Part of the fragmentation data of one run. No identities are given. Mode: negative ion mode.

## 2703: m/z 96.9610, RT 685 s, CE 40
Peak m/z           relative abundance
-------------------------------------
79.9576            3
96.9610            100

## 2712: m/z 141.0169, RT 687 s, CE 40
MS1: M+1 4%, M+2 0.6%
Peak m/z           relative abundance
-------------------------------------
59.0137            100
123.3227           1

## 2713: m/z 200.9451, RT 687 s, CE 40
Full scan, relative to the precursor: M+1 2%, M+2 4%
Peak m/z           relative abundance
-------------------------------------
59.0137            100
89.0251            3
118.9420           21
157.0356           2
200.9451           4

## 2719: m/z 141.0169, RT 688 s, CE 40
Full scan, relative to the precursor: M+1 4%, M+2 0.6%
Peak m/z           relative abundance
-------------------------------------
59.0137            100
60.0170            94
62.9459            1
69.9699            1
86.0126            1
127.0752           1

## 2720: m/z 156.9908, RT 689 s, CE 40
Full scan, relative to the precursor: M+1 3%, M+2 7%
Peak m/z           relative abundance
-------------------------------------
59.0137            100
89.0249            2

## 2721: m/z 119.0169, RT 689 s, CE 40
Peak m/z           relative abundance
-------------------------------------
61.9883            31
70.0299            100
76.0396            18
87.9072            17
88.0412            35
91.0591            19
101.8553           19
103.9184           20

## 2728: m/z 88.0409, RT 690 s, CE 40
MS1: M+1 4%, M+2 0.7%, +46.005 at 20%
Peak m/z           relative abundance
-------------------------------------
52.9967            1
56.6658            1
63.5118            1
79.2483            1
88.0409            100

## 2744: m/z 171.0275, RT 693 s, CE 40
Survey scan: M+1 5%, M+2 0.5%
Peak m/z           relative abundance
-------------------------------------
89.0249            100

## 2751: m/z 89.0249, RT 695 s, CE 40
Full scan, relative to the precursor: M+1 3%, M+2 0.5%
Peak m/z           relative abundance
-------------------------------------
51.3585            2
51.4458            2
53.1752            2
65.9063            3
89.0248            100

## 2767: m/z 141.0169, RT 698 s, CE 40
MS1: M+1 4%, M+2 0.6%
Peak m/z           relative abundance
-------------------------------------
59.0137            100

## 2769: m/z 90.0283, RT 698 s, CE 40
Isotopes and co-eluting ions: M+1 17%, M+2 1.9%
Peak m/z           relative abundance
-------------------------------------
59.2977            3
59.8379            2
88.0132            2
90.0283            100

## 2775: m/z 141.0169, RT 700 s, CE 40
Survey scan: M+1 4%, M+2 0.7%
Peak m/z           relative abundance
-------------------------------------
52.6250            1
59.0137            100
60.0171            92
60.9154            1
64.8259            1
71.6519            1
77.7716            2
86.8124            2
87.5090            2
94.5067            2
116.7854           2

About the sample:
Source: Mus musculus
Acquired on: Thermo Q Exactive Orbitrap
Sample: extract: 80% methanol; strain: Rx-GFP knock-in EB5 embryonic stem cell line; genotype: wild type; treatment: none (no isotopic labeling); material: embryonic stem cell derived eye organoids; chromatography: HILIC; XBridge BEH Amide (100 x 3.0mm, 3.5um)
Project: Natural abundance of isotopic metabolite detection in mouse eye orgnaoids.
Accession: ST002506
